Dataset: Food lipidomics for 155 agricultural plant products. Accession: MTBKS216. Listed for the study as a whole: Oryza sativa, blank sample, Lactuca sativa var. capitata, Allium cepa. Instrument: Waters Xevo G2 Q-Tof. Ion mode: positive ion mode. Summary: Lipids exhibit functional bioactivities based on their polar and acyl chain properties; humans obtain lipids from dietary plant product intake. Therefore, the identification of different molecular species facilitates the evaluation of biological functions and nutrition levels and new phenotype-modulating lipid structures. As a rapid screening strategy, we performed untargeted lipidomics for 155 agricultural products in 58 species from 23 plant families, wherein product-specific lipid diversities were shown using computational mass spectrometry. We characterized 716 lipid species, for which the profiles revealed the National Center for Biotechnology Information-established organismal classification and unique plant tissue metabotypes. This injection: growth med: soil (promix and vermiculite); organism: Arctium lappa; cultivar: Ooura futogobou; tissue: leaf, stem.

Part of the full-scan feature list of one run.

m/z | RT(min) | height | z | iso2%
695.442 | 8.36 | 3.2e2 | - | -
149.929 | 8.36 | 8.7e2 | - | -
796.727 | 8.36 | 7.5e2 | - | -
690.507 | 8.37 | 1.4e3 | - | -
606.620 | 8.37 | 7.7e2 | - | -
170.121 | 8.37 | 5.8e2 | - | -
392.288 | 8.37 | 4.3e2 | - | -
873.771 | 8.37 | 3.2e2 | - | -
241.202 | 8.37 | 3.2e2 | - | -
139.122 | 8.37 | 3.0e2 | - | -
1064.899 | 8.38 | 8.2e2 | - | -
241.212 | 8.38 | 4.4e2 | - | -
183.148 | 8.38 | 3.7e2 | - | -
710.481 | 8.38 | 4.7e2 | - | -
167.035 | 8.38 | 4.7e2 | - | -
860.766 | 8.38 | 4.6e2 | - | -
1036.874 | 8.38 | 4.1e2 | - | -
889.537 | 8.38 | 3.4e2 | 2 | -
155.119 | 8.38 | 2.9e2 | - | -
924.811 | 8.39 | 1.0e3 | 1 | 62
575.503 | 8.39 | 5.0e2 | - | -
715.517 | 8.39 | 4.3e2 | - | -
780.553 | 8.39 | 3.5e2 | - | -
1038.906 | 8.39 | 3.4e2 | - | -
607.615 | 8.39 | 2.8e2 | - | -
170.132 | 8.39 | 6.5e2 | - | -
760.554 | 8.39 | 3.2e2 | - | -
713.510 | 8.39 | 2.9e2 | - | -
822.747 | 8.40 | 1.3e3 | 1 | -
538.446 | 8.40 | 5.5e2 | - | -
759.577 | 8.40 | 5.4e2 | - | -
1202.358 | 8.40 | 4.3e2 | - | -
279.158 | 8.40 | 3.7e2 | - | -
129.104 | 8.40 | 3.2e2 | - | -
758.577 | 8.40 | 4.3e2 | - | -
111.092 | 8.40 | 3.3e2 | - | -
169.131 | 8.40 | 5.2e2 | - | -
873.586 | 8.40 | 4.8e2 | - | -
673.486 | 8.40 | 3.0e2 | - | -
714.506 | 8.41 | 1.3e3 | - | -
886.788 | 8.41 | 7.9e2 | - | -
939.804 | 8.41 | 6.2e2 | - | -
171.142 | 8.41 | 5.8e2 | - | -
1036.861 | 8.41 | 5.5e2 | - | -
745.595 | 8.41 | 3.6e2 | - | -
139.124 | 8.41 | 2.9e2 | - | -
851.809 | 8.42 | 3.9e2 | - | -
900.768 | 8.42 | 3.1e2 | - | -
691.515 | 8.43 | 4.4e2 | - | -
892.548 | 8.43 | 3.1e2 | - | -
712.492 | 8.43 | 6.6e2 | - | -
782.553 | 8.43 | 5.0e2 | - | -
784.587 | 8.43 | 3.8e2 | - | -
1205.281 | 8.43 | 3.6e2 | - | -
895.548 | 8.43 | 3.3e2 | - | -
697.481 | 8.43 | 3.2e2 | - | -
1204.332 | 8.44 | 9.0e2 | 1 | -
188.958 | 8.44 | 8.9e2 | - | -
834.732 | 8.44 | 6.3e2 | - | -
811.759 | 8.44 | 5.4e2 | - | -
886.808 | 8.44 | 5.2e2 | - | -
1036.870 | 8.44 | 4.9e2 | - | -
760.575 | 8.44 | 3.5e2 | - | -
898.791 | 8.44 | 1.2e3 | - | -
1204.352 | 8.44 | 7.6e2 | - | -
1207.355 | 8.44 | 3.6e2 | - | -
783.578 | 8.44 | 3.3e2 | - | -
760.590 | 8.44 | 2.8e2 | - | -
190.960 | 8.45 | 1.0e3 | - | -
823.735 | 8.45 | 7.2e2 | - | -
862.788 | 8.45 | 6.5e2 | - | -
758.569 | 8.45 | 6.5e2 | - | -
695.460 | 8.45 | 4.8e2 | - | -
1202.353 | 8.45 | 6.1e2 | - | -
688.495 | 8.45 | 3.6e2 | - | -
780.559 | 8.45 | 3.4e2 | - | -
111.095 | 8.45 | 3.3e2 | - | -
872.569 | 8.45 | 1.2e3 | - | -
1205.344 | 8.45 | 6.3e2 | - | -
886.775 | 8.45 | 6.2e2 | - | -
716.512 | 8.45 | 4.7e2 | - | -
893.532 | 8.45 | 4.4e2 | - | -
128.108 | 8.45 | 3.3e2 | - | -
853.727 | 8.46 | 6.8e2 | - | -
876.806 | 8.46 | 5.4e2 | - | -
198.162 | 8.46 | 3.6e2 | - | -
869.687 | 8.46 | 3.2e2 | - | -
690.503 | 8.47 | 1.1e3 | - | -
853.712 | 8.47 | 1.1e3 | 1 | -
852.778 | 8.47 | 2.9e2 | - | -
139.120 | 8.48 | 6.6e2 | - | -
877.796 | 8.48 | 5.6e2 | - | -
890.779 | 8.49 | 9.9e2 | - | -
575.501 | 8.49 | 4.7e2 | - | -
782.758 | 8.49 | 4.1e2 | - | -
676.583 | 8.49 | 3.4e2 | - | -
713.497 | 8.50 | 5.3e2 | - | -
877.775 | 8.50 | 4.5e2 | - | -
391.279 | 8.51 | 1.2e3 | - | -
851.771 | 8.51 | 1.0e3 | - | -
869.702 | 8.51 | 4.3e2 | - | -
691.504 | 8.52 | 5.2e2 | - | -
879.749 | 8.52 | 4.8e2 | - | -
924.804 | 8.52 | 4.7e2 | 1 | -
191.178 | 8.52 | 3.8e2 | - | -
811.740 | 8.52 | 3.7e2 | - | -
810.748 | 8.54 | 9.2e2 | - | -
745.649 | 8.54 | 7.4e2 | - | -
1391.277 | 8.54 | 6.7e2 | - | -
732.661 | 8.54 | 6.3e2 | - | -
880.748 | 8.54 | 4.3e2 | - | -
837.787 | 8.54 | 3.4e2 | - | -
241.205 | 8.54 | 3.1e2 | - | -
746.673 | 8.56 | 1.2e3 | - | -
916.830 | 8.56 | 1.2e3 | 1 | -
714.513 | 8.56 | 9.0e2 | 1 | -
793.503 | 8.56 | 5.3e2 | - | -
718.650 | 8.56 | 4.6e2 | - | -
873.593 | 8.56 | 4.5e2 | - | -
149.019 | 8.56 | 3.5e2 | - | -
633.640 | 8.56 | 3.2e2 | - | -
1050.922 | 8.58 | 9.1e2 | 1 | -
688.491 | 8.58 | 4.5e2 | - | -
709.587 | 8.58 | 4.3e2 | - | -
734.685 | 8.58 | 2.9e2 | - | -
836.775 | 8.60 | 8.7e2 | - | -
784.569 | 8.60 | 7.8e2 | - | -
188.964 | 8.60 | 7.4e2 | - | -
1392.251 | 8.60 | 5.5e2 | - | -
697.467 | 8.60 | 2.8e2 | - | -
760.657 | 8.60 | 2.8e2 | - | -
834.711 | 8.61 | 9.7e2 | 1 | -
941.836 | 8.61 | 6.1e2 | - | -
780.546 | 8.61 | 5.1e2 | - | -
392.288 | 8.61 | 4.6e2 | - | -
749.709 | 8.61 | 4.1e2 | - | -
835.738 | 8.61 | 3.5e2 | - | -
748.694 | 8.63 | 1.0e3 | 1 | -
747.684 | 8.63 | 1.0e3 | - | -
994.851 | 8.63 | 6.5e2 | - | -
395.360 | 8.63 | 6.0e2 | - | -
795.516 | 8.63 | 4.8e2 | - | -
943.849 | 8.63 | 4.7e2 | - | -
1379.228 | 8.63 | 4.5e2 | - | -
259.248 | 8.63 | 4.4e2 | - | -
279.158 | 8.63 | 4.4e2 | - | -
673.580 | 8.63 | 4.4e2 | - | -
711.686 | 8.63 | 3.3e2 | - | -
942.860 | 8.64 | 7.4e2 | - | -
395.376 | 8.64 | 6.2e2 | - | -
191.183 | 8.64 | 3.2e2 | - | -
941.810 | 8.65 | 8.4e2 | - | -
190.958 | 8.65 | 7.2e2 | - | -
682.642 | 8.66 | 6.6e2 | 1 | -
709.661 | 8.66 | 4.3e2 | - | -
190.962 | 8.66 | 4.1e2 | - | -
171.151 | 8.66 | 3.8e2 | - | -
926.807 | 8.68 | 9.4e2 | 1 | -
149.024 | 8.68 | 9.2e2 | - | -
942.839 | 8.68 | 5.4e2 | - | -
693.442 | 8.68 | 4.6e2 | - | -
750.713 | 8.68 | 3.6e2 | - | -
684.652 | 8.68 | 2.9e2 | - | -
712.495 | 8.69 | 6.5e2 | - | -
719.475 | 8.69 | 3.1e2 | - | -
926.828 | 8.70 | 9.0e2 | - | -
111.094 | 8.70 | 3.2e2 | - | -
149.934 | 8.71 | 8.9e2 | - | -
894.537 | 8.71 | 6.0e2 | 1 | -
836.757 | 8.71 | 3.0e2 | - | -
713.484 | 8.71 | 3.0e2 | - | -
766.650 | 8.71 | 2.8e2 | - | -
688.499 | 8.72 | 7.3e2 | - | -
190.955 | 8.72 | 5.5e2 | - | -
780.557 | 8.72 | 5.3e2 | - | -
863.776 | 8.72 | 4.5e2 | - | -
691.503 | 8.73 | 9.7e2 | 1 | -
759.574 | 8.73 | 8.6e2 | - | -
191.178 | 8.73 | 4.4e2 | - | -
760.567 | 8.73 | 4.0e2 | - | -
575.515 | 8.73 | 3.8e2 | - | -
203.181 | 8.73 | 3.3e2 | - | -
888.789 | 8.73 | 3.0e2 | - | -
712.483 | 8.73 | 8.6e2 | - | -
716.518 | 8.73 | 5.5e2 | - | -
780.570 | 8.73 | 4.3e2 | - | -
756.561 | 8.73 | 3.5e2 | - | -
188.958 | 8.74 | 8.8e2 | - | -
691.620 | 8.74 | 6.8e2 | - | -
338.339 | 8.74 | 6.2e2 | - | -
217.197 | 8.74 | 5.1e2 | - | -
1062.910 | 8.74 | 4.8e2 | - | -
781.544 | 8.74 | 4.0e2 | - | -
697.483 | 8.74 | 3.6e2 | - | -
710.484 | 8.74 | 3.1e2 | - | -
872.584 | 8.75 | 1.1e3 | - | -
894.544 | 8.75 | 6.7e2 | - | -
852.769 | 8.75 | 3.6e2 | - | -
784.583 | 8.75 | 3.4e2 | - | -
767.655 | 8.75 | 3.0e2 | - | -
207.152 | 8.75 | 2.9e2 | - | -
782.563 | 8.76 | 7.3e2 | - | -
139.125 | 8.76 | 5.4e2 | - | -
695.467 | 8.76 | 5.1e2 | - | -
826.780 | 8.76 | 3.4e2 | - | -
908.503 | 8.76 | 2.8e2 | - | -
719.463 | 8.76 | 2.8e2 | - | -
758.567 | 8.77 | 9.6e2 | - | -
1022.857 | 8.77 | 6.2e2 | - | -
873.584 | 8.77 | 4.2e2 | - | -
716.499 | 8.77 | 3.4e2 | - | -
118.087 | 8.77 | 2.9e2 | - | -
169.132 | 8.78 | 4.6e2 | - | -
1277.346 | 8.78 | 1.0e3 | 1 | -
893.538 | 8.78 | 7.5e2 | - | -
782.573 | 8.78 | 6.3e2 | - | -
713.514 | 8.78 | 3.0e2 | - | -
147.932 | 8.79 | 1.0e3 | - | -
167.035 | 8.79 | 3.8e2 | - | -
338.344 | 8.79 | 3.3e2 | - | -
872.564 | 8.79 | 1.2e3 | - | -
1024.885 | 8.79 | 5.1e2 | - | -
892.829 | 8.79 | 4.4e2 | - | -
873.604 | 8.79 | 3.1e2 | - | -
786.603 | 8.79 | 2.9e2 | - | -
1276.366 | 8.80 | 6.1e2 | - | -
129.102 | 8.80 | 6.1e2 | - | -
183.151 | 8.80 | 3.3e2 | - | -
1317.392 | 8.80 | 2.8e2 | - | -
678.621 | 8.80 | 1.4e3 | 1 | -
170.129 | 8.80 | 1.1e3 | - | -
926.816 | 8.80 | 1.0e3 | - | -
1279.380 | 8.80 | 9.6e2 | - | -
927.831 | 8.80 | 7.5e2 | 1 | -
719.650 | 8.80 | 7.2e2 | - | -
183.147 | 8.80 | 3.3e2 | - | -
732.684 | 8.81 | 3.1e2 | - | -
824.775 | 8.81 | 1.0e3 | - | -
169.135 | 8.82 | 5.7e2 | - | -
1024.923 | 8.82 | 4.5e2 | - | -
717.442 | 8.82 | 3.2e2 | - | -
679.629 | 8.82 | 8.0e2 | - | -
149.021 | 8.82 | 7.4e2 | - | -
188.962 | 8.82 | 6.0e2 | - | -
893.803 | 8.82 | 5.0e2 | - | -
891.813 | 8.82 | 3.6e2 | - | -
1064.950 | 8.82 | 7.2e2 | - | -
1063.909 | 8.82 | 6.3e2 | - | -
384.363 | 8.82 | 6.1e2 | - | -
873.575 | 8.82 | 3.7e2 | - | -
279.160 | 8.82 | 3.7e2 | - | -
720.665 | 8.82 | 3.1e2 | - | -
1064.934 | 8.83 | 6.4e2 | 1 | -
147.938 | 8.83 | 4.8e2 | - | -
927.813 | 8.83 | 4.8e2 | - | -
1063.948 | 8.83 | 3.0e2 | - | -
749.621 | 8.83 | 7.1e2 | - | -
1005.858 | 8.83 | 4.2e2 | - | -
128.107 | 8.83 | 3.3e2 | - | -
838.790 | 8.83 | 3.2e2 | - | -
599.503 | 8.83 | 3.1e2 | - | -
690.499 | 8.84 | 8.8e2 | - | -
854.789 | 8.84 | 5.3e2 | - | -
688.488 | 8.84 | 4.3e2 | - | -
241.198 | 8.84 | 3.8e2 | - | -
1111.746 | 8.84 | 3.0e2 | - | -
895.538 | 8.84 | 2.9e2 | - | -
537.437 | 8.84 | 8.7e2 | - | -
383.371 | 8.84 | 7.1e2 | - | -
713.485 | 8.84 | 5.4e2 | - | -
1051.901 | 8.84 | 3.0e2 | - | -
716.518 | 8.85 | 4.4e2 | 1 | -
1025.906 | 8.85 | 4.3e2 | - | -
893.525 | 8.85 | 3.5e2 | - | -
695.466 | 8.85 | 5.6e2 | - | -
732.668 | 8.85 | 3.5e2 | - | -
682.665 | 8.85 | 2.8e2 | - | -
690.510 | 8.86 | 1.3e3 | 1 | -
853.776 | 8.86 | 8.7e2 | - | -
892.819 | 8.86 | 7.2e2 | - | -
894.544 | 8.86 | 4.7e2 | 1 | -
891.802 | 8.86 | 2.9e2 | - | -
839.808 | 8.86 | 2.9e2 | - | -
338.344 | 8.86 | 3.5e2 | - | -
1371.251 | 8.86 | 2.8e2 | - | -
678.615 | 8.86 | 9.7e2 | - | -
687.617 | 8.86 | 3.7e2 | - | -
1064.906 | 8.86 | 3.6e2 | - | -
926.830 | 8.87 | 7.5e2 | - | -
169.129 | 8.87 | 5.9e2 | - | -
199.170 | 8.87 | 4.7e2 | - | -
759.581 | 8.87 | 4.0e2 | - | -
782.569 | 8.87 | 3.6e2 | - | -
129.102 | 8.87 | 3.4e2 | - | -
190.957 | 8.88 | 8.7e2 | - | -
1004.855 | 8.88 | 4.3e2 | - | -
279.155 | 8.88 | 3.0e2 | - | -
747.692 | 8.88 | 4.3e2 | - | -
854.767 | 8.88 | 3.4e2 | - | -
708.645 | 8.89 | 1.3e3 | - | -
170.127 | 8.89 | 7.4e2 | - | -
708.681 | 8.89 | 4.0e2 | - | -
750.717 | 8.89 | 3.7e2 | - | -
746.677 | 8.89 | 3.6e2 | - | -
634.653 | 8.90 | 1.3e3 | - | -
748.697 | 8.90 | 8.9e2 | - | -
687.604 | 8.90 | 4.0e2 | - | -
780.563 | 8.90 | 3.6e2 | - | -
1396.262 | 8.91 | 1.0e3 | 1 | 48
838.790 | 8.91 | 5.4e2 | - | -
907.511 | 8.91 | 3.7e2 | - | -
760.582 | 8.91 | 3.3e2 | - | -
635.651 | 8.92 | 1.1e3 | - | -
715.514 | 8.92 | 1.0e3 | - | -
718.642 | 8.92 | 7.1e2 | 1 | -
695.452 | 8.92 | 5.5e2 | - | -
392.282 | 8.92 | 5.0e2 | - | -
796.514 | 8.92 | 2.8e2 | - | -
917.835 | 8.93 | 7.1e2 | - | -
188.963 | 8.93 | 5.5e2 | - | -
711.598 | 8.93 | 4.9e2 | - | -
749.708 | 8.93 | 4.8e2 | - | -
747.663 | 8.93 | 4.6e2 | - | -
894.528 | 8.93 | 4.5e2 | - | -
720.662 | 8.93 | 4.1e2 | - | -
713.478 | 8.93 | 3.4e2 | - | -
734.670 | 8.95 | 1.2e3 | 1 | -
872.573 | 8.95 | 9.3e2 | 1 | -
1382.242 | 8.95 | 8.8e2 | 1 | -
170.134 | 8.95 | 8.7e2 | - | -
423.395 | 8.95 | 5.8e2 | - | -
798.534 | 8.95 | 4.9e2 | - | -
719.465 | 8.95 | 3.7e2 | - | -
1395.265 | 8.96 | 9.7e2 | - | -
895.562 | 8.96 | 4.8e2 | - | -
903.808 | 8.99 | 6.4e2 | - | -
902.780 | 8.99 | 4.8e2 | - | -
733.660 | 8.99 | 4.5e2 | - | -
782.556 | 8.99 | 4.0e2 | 1 | -
161.128 | 8.99 | 3.2e2 | - | -
1222.861 | 8.99 | 3.0e2 | - | -
285.252 | 9.01 | 5.4e2 | - | -
697.476 | 9.01 | 4.3e2 | - | -
123.117 | 9.01 | 3.0e2 | - | -
783.509 | 9.01 | 2.8e2 | - | -
903.820 | 9.03 | 1.3e3 | 1 | -
257.226 | 9.03 | 1.1e3 | - | -
1352.222 | 9.03 | 7.9e2 | - | -
1377.246 | 9.03 | 7.3e2 | 1 | -
203.182 | 9.03 | 6.5e2 | - | -
710.662 | 9.03 | 6.0e2 | - | -
921.882 | 9.03 | 5.9e2 | - | -
313.289 | 9.03 | 5.0e2 | - | -
797.507 | 9.03 | 4.8e2 | - | -
163.149 | 9.03 | 4.1e2 | - | -
137.135 | 9.03 | 3.5e2 | - | -
189.167 | 9.03 | 3.2e2 | - | -
231.213 | 9.05 | 9.0e2 | - | -
285.260 | 9.05 | 7.6e2 | - | -
536.432 | 9.05 | 7.3e2 | - | -
1353.251 | 9.05 | 6.7e2 | - | -
1354.227 | 9.05 | 6.6e2 | - | -
716.525 | 9.05 | 5.7e2 | - | -
1301.279 | 9.05 | 4.3e2 | 1 | -
217.193 | 9.05 | 4.2e2 | - | -
687.603 | 9.05 | 3.7e2 | - | -
219.210 | 9.05 | 3.6e2 | - | -
921.859 | 9.06 | 1.0e3 | - | -
1356.251 | 9.06 | 9.6e2 | - | -
691.502 | 9.06 | 8.4e2 | - | -
724.686 | 9.06 | 7.1e2 | - | -
842.775 | 9.06 | 5.5e2 | - | -
1399.287 | 9.06 | 5.4e2 | - | -
179.179 | 9.06 | 3.0e2 | - | -
723.672 | 9.06 | 1.3e3 | - | -
191.181 | 9.06 | 7.7e2 | - | -
894.548 | 9.06 | 3.7e2 | - | -
177.166 | 9.06 | 3.4e2 | - | -
149.932 | 9.07 | 1.2e3 | - | -
712.498 | 9.07 | 6.2e2 | 1 | -
665.625 | 9.07 | 3.8e2 | - | -
714.672 | 9.08 | 7.8e2 | - | -
688.495 | 9.08 | 6.5e2 | - | -
205.201 | 9.08 | 5.8e2 | - | -
537.438 | 9.08 | 4.9e2 | - | -
427.384 | 9.08 | 4.0e2 | - | -
759.571 | 9.08 | 3.9e2 | - | -
721.724 | 9.08 | 3.4e2 | - | -
748.686 | 9.08 | 3.1e2 | - | -
171.147 | 9.08 | 3.0e2 | - | -
928.834 | 9.09 | 6.6e2 | - | -
691.519 | 9.09 | 6.6e2 | - | -
893.540 | 9.09 | 5.1e2 | - | -
190.961 | 9.09 | 4.5e2 | - | -
714.684 | 9.09 | 3.5e2 | - | -
660.663 | 9.10 | 1.1e3 | 1 | -
902.809 | 9.10 | 5.4e2 | - | -
149.133 | 9.10 | 4.1e2 | - | -
695.461 | 9.10 | 3.9e2 | - | -
733.666 | 9.10 | 3.4e2 | - | -
